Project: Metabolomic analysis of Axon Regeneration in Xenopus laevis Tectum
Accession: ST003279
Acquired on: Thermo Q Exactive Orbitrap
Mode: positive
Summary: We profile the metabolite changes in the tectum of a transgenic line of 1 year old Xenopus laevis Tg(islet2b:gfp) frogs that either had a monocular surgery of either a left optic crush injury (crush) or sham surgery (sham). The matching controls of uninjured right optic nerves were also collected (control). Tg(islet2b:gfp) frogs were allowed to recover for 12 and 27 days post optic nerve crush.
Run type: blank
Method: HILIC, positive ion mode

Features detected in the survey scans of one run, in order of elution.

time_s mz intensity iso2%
771 144.982 1.5e5 42
772 86.097 8.5e4 -
772 88.112 6.1e4 -
773 279.092 2.4e5 2
773 352.181 2.0e5 3
773 332.330 1.8e5 3
773 304.299 1.6e5 3
773 324.150 1.1e5 -
773 167.154 9.9e4 -
773 353.144 5.7e4 -
773 196.205 5.1e4 -
773 203.175 4.9e4 -
773 79.990 4.8e4 -
773 360.361 4.7e4 -
774 113.107 3.2e5 -
774 298.309 2.3e5 -
774 282.314 1.8e5 5
774 256.299 1.7e5 -
774 102.128 1.5e5 4
774 300.325 1.1e5 -
774 95.061 7.5e4 -
774 111.092 7.3e4 -
774 146.117 6.8e4 -
774 263.088 6.8e4 -
774 100.112 6.4e4 -
774 118.122 5.5e4 -
776 83.061 1.6e5 -
776 79.990 5.1e4 -
776 106.046 4.7e4 -
781 352.181 3.5e5 -
781 332.330 3.0e5 -
781 282.314 2.9e5 5
781 273.166 2.7e5 -
781 304.299 2.6e5 -
781 256.299 2.5e5 -
781 144.982 2.4e5 45
781 324.150 1.8e5 -
781 300.325 1.8e5 -
781 167.154 1.7e5 -
781 217.104 1.4e5 -
781 263.088 1.2e5 6
781 215.125 1.2e5 -
781 146.117 1.1e5 5
781 313.197 1.1e5 -
781 337.145 1.0e5 -
781 255.156 8.5e4 -
781 296.294 7.5e4 -
781 203.175 7.3e4 -
781 261.130 6.4e4 -
781 277.113 5.7e4 -
781 111.092 5.3e4 -
781 240.180 5.2e4 -
781 296.242 5.0e4 -
781 153.138 4.7e4 -
781 305.156 4.7e4 -
781 193.133 4.7e4 -
781 331.208 4.6e4 -
781 308.242 4.5e4 -
782 102.091 1.0e5 -
786 113.107 3.7e5 -
786 86.097 3.7e5 -
786 332.330 3.4e5 3
786 273.166 3.3e5 -
786 282.314 3.3e5 8
786 304.298 3.0e5 2
786 256.299 3.0e5 2
786 105.042 2.4e5 -
786 88.112 2.3e5 -
786 300.325 2.0e5 -
786 217.104 1.9e5 -
786 313.197 1.6e5 -
786 263.088 1.4e5 -
786 105.110 1.4e5 -
786 353.144 1.2e5 -
786 337.145 1.2e5 -
786 215.124 1.2e5 -
786 146.117 1.2e5 -
786 255.155 1.2e5 -
786 118.122 1.1e5 -
786 83.061 9.6e4 -
786 261.130 9.5e4 -
786 203.175 9.0e4 -
786 360.361 8.9e4 -
786 102.128 8.5e4 -
786 353.184 8.4e4 -
786 130.159 8.2e4 -
786 125.107 8.2e4 -
786 296.293 7.5e4 -
786 111.092 7.4e4 -
786 196.205 7.4e4 -
786 277.113 7.3e4 -
786 305.156 6.9e4 -
786 153.138 5.7e4 -
786 331.208 5.3e4 -
786 139.122 5.1e4 -
786 182.190 5.0e4 -
786 226.950 5.0e4 -
786 79.990 5.0e4 -
786 132.101 4.7e4 -
786 493.311 4.4e4 -
789 104.107 3.5e5 -
792 282.314 3.7e5 7
792 332.330 3.7e5 3
792 256.299 3.2e5 -
792 304.298 3.0e5 3
792 352.181 2.9e5 -
792 102.128 2.6e5 2
792 167.154 2.4e5 5
792 300.325 2.1e5 -
792 75.100 1.9e5 -
792 324.150 1.6e5 -
792 83.061 1.6e5 -
792 263.088 1.6e5 5
792 146.117 1.4e5 -
792 353.144 1.4e5 3
792 313.197 1.1e5 -
792 118.122 1.1e5 -
792 100.112 1.0e5 -
792 111.092 9.9e4 -
792 360.361 9.0e4 -
792 203.175 8.7e4 -
792 296.293 8.5e4 -
792 95.060 8.4e4 -
792 130.159 7.7e4 -
792 103.095 7.4e4 -
792 277.113 7.2e4 -
792 87.100 6.8e4 -
792 196.205 6.7e4 -
792 132.101 6.4e4 -
792 125.107 6.3e4 -
792 153.138 6.1e4 -
792 97.076 5.4e4 -
792 116.107 5.3e4 -
792 139.122 5.1e4 -
792 312.288 4.9e4 -
792 81.045 4.9e4 -
792 119.118 4.7e4 -
794 279.092 3.0e5 -
794 273.166 2.7e5 -
794 217.104 1.3e5 -
794 215.125 1.3e5 -
794 337.145 1.1e5 -
794 255.156 1.0e5 -
794 261.130 7.2e4 -
794 305.156 5.8e4 -
797 86.097 1.6e5 -
797 146.980 7.5e4 -
798 113.107 3.5e5 -
798 105.110 2.2e5 -
798 102.128 1.6e5 2
798 83.061 1.0e5 -
798 111.092 7.9e4 -
798 100.112 5.8e4 -
798 95.060 5.2e4 -
798 79.990 4.8e4 -
800 304.298 3.6e5 2
800 273.166 3.5e5 -
800 256.299 3.5e5 1
800 167.154 2.6e5 4
800 300.325 2.1e5 -
800 263.088 2.0e5 5
800 353.144 1.9e5 -
800 217.104 1.8e5 -
800 146.117 1.6e5 -
800 313.197 1.5e5 -
800 337.145 1.1e5 -
800 118.122 1.1e5 -
800 360.361 1.0e5 -
800 125.107 9.8e4 -
800 296.293 9.5e4 6
800 277.113 9.2e4 -
800 255.155 9.1e4 -
800 203.175 9.0e4 -
800 130.159 8.7e4 -
800 261.130 8.4e4 -
800 280.095 7.4e4 -
800 153.138 7.1e4 -
800 139.122 7.0e4 -
800 305.156 7.0e4 -
800 132.101 6.4e4 -
800 331.208 6.1e4 -
800 346.309 6.0e4 -
800 226.950 5.4e4 -
800 312.288 5.2e4 -
800 270.278 5.0e4 -
800 493.311 4.6e4 -
800 116.107 4.6e4 -
800 119.118 4.5e4 -
801 102.091 2.3e5 -
804 332.330 3.6e5 3
804 282.314 3.4e5 -
804 273.166 3.0e5 -
804 304.299 3.0e5 -
804 256.299 2.9e5 -
804 167.154 2.4e5 4
804 300.325 1.8e5 -
804 263.088 1.8e5 -
804 217.104 1.8e5 -
804 324.150 1.7e5 2
804 146.117 1.5e5 5
804 353.144 1.5e5 3
804 215.125 1.4e5 -
804 313.197 1.3e5 -
804 337.145 1.2e5 -
804 118.122 1.0e5 -
804 203.175 9.5e4 -
804 255.156 9.4e4 -
804 360.361 9.2e4 -
804 296.294 8.9e4 -
804 261.130 7.9e4 -
804 153.138 7.8e4 -
804 277.113 7.6e4 -
804 196.205 7.0e4 -
804 305.156 6.7e4 -
804 139.123 6.3e4 -
804 132.102 5.8e4 -
804 312.288 5.2e4 -
804 331.208 5.1e4 -
804 182.190 5.0e4 -
804 193.133 4.9e4 -
804 226.951 4.8e4 -
804 119.118 4.8e4 -
804 270.278 4.5e4 -
804 346.309 4.4e4 -
806 74.097 1.5e5 -
807 88.112 2.2e5 -
808 113.107 3.0e5 -
808 352.181 2.3e5 -
808 279.092 2.0e5 -
808 102.128 1.9e5 -
808 75.100 1.5e5 -
808 167.154 1.2e5 -
808 83.061 1.2e5 -
808 324.150 1.1e5 -
808 111.092 9.1e4 -
808 146.117 8.7e4 -
808 217.104 8.0e4 -
808 100.112 7.2e4 -
808 118.122 6.4e4 -
808 87.100 5.8e4 -
808 95.061 5.8e4 -
808 125.107 5.7e4 -
811 102.091 3.6e5 -
811 217.104 3.1e5 -
811 300.325 3.0e5 -
811 324.150 2.8e5 -
811 263.088 2.7e5 6
811 86.097 2.6e5 -
811 337.145 2.4e5 -
811 215.124 2.4e5 -
811 146.117 2.3e5 4
811 353.144 2.3e5 -
811 313.197 2.1e5 -
811 125.107 1.9e5 -
811 255.155 1.8e5 -
811 118.122 1.8e5 -
811 261.130 1.7e5 -
811 203.174 1.5e5 -
811 296.293 1.4e5 -
811 277.113 1.4e5 -
811 111.092 1.3e5 -
811 130.159 1.3e5 -
811 360.361 1.3e5 -
811 139.122 1.2e5 -
811 305.155 1.2e5 -
811 196.205 1.2e5 -
811 153.138 1.1e5 -
811 132.101 1.0e5 15
811 331.207 8.8e4 -
811 193.133 8.5e4 -
811 312.288 8.3e4 -
811 226.950 8.1e4 -
811 182.190 7.8e4 -
811 119.118 7.3e4 -
811 349.181 7.2e4 -
811 346.309 7.1e4 -
811 116.107 6.8e4 -
811 270.278 6.5e4 -
811 493.311 6.1e4 -
811 141.138 6.0e4 -
811 240.179 5.8e4 -
811 250.200 5.5e4 -
811 280.299 5.5e4 -
811 173.078 5.4e4 -
811 581.363 5.2e4 -
811 576.408 5.1e4 -
811 532.382 5.0e4 -
811 296.242 4.9e4 -
811 308.242 4.9e4 -
811 537.337 4.8e4 -
811 127.123 4.7e4 -
811 318.278 4.7e4 -
811 371.090 4.7e4 -
811 254.283 4.6e4 -
811 222.169 4.6e4 -
811 155.144 4.6e4 -
811 114.128 4.5e4 -
811 302.283 4.4e4 -
811 75.100 1.9e5 -
811 83.061 1.3e5 -
811 100.112 9.3e4 -
811 103.095 8.4e4 -
811 87.100 7.7e4 -
811 95.060 7.3e4 -
811 79.990 5.5e4 -
811 89.116 5.3e4 -
811 97.076 5.0e4 -
811 81.045 4.6e4 -
817 279.092 3.9e5 -
817 102.091 2.9e5 -
817 86.097 2.5e5 -
817 105.042 1.6e5 -
817 217.104 1.4e5 -
818 88.112 2.3e5 -
818 83.061 1.1e5 -
819 102.128 2.0e5 2
819 118.122 1.0e5 -
819 100.112 7.5e4 -
819 95.060 5.8e4 -
819 79.990 5.6e4 -
820 324.150 1.6e5 -
822 282.314 3.9e5 7
822 304.298 3.3e5 -
822 256.299 3.1e5 2
822 144.982 2.9e5 45
822 167.154 2.6e5 6
822 300.325 2.3e5 -
822 146.117 2.2e5 -
822 263.088 1.9e5 -
822 132.101 1.2e5 10
822 296.293 1.2e5 -
822 270.278 5.8e4 -
822 346.309 5.3e4 -
822 116.107 5.2e4 -
822 318.278 4.5e4 24
825 113.107 2.9e5 -
825 102.128 2.0e5 -
825 79.990 6.7e4 -
825 95.060 4.9e4 -
826 83.061 9.9e4 -
827 282.314 3.9e5 7
827 332.329 3.8e5 3
827 279.092 3.5e5 -
827 304.298 3.4e5 2
827 273.166 3.3e5 -
827 88.112 3.1e5 -
827 256.299 3.1e5 -
827 167.154 2.6e5 5
827 300.325 2.1e5 -
827 263.088 2.1e5 5
827 217.104 2.0e5 -
827 353.144 1.8e5 3
827 324.150 1.6e5 -
827 313.197 1.5e5 -
827 296.293 1.1e5 -
827 337.145 1.0e5 -
827 360.361 9.9e4 -
827 255.155 9.4e4 -
827 261.130 8.9e4 -
827 277.113 8.9e4 -
827 130.159 8.5e4 -
827 305.155 8.4e4 -
827 153.138 8.3e4 -
827 196.205 7.1e4 -
827 312.288 6.7e4 -
827 331.207 5.9e4 -
827 346.309 5.1e4 -
827 182.190 5.1e4 -
827 349.182 5.1e4 -
827 493.311 5.1e4 -
827 226.950 4.9e4 -
828 215.124 1.2e5 -
828 203.175 9.0e4 -
828 141.138 4.5e4 -
828 116.107 4.5e4 -
829 105.110 3.9e5 -
829 352.181 3.7e5 -
829 167.154 2.3e5 6
829 146.117 1.8e5 -
829 111.092 1.6e5 -
829 125.107 1.3e5 -
829 118.122 1.1e5 -
829 132.101 9.7e4 -
829 139.122 7.7e4 -
829 100.112 7.6e4 -
829 87.100 6.2e4 -
829 193.133 5.1e4 -
829 97.076 5.1e4 -
829 270.278 4.9e4 -
829 119.118 4.5e4 -
832 113.107 3.0e5 -
832 105.110 2.7e5 -
832 102.128 1.5e5 -
832 75.100 1.1e5 -
832 83.061 1.0e5 -
832 100.112 5.7e4 -
832 95.061 4.9e4 -
836 88.112 2.9e5 -
836 100.112 4.6e4 -
837 300.325 3.4e5 1
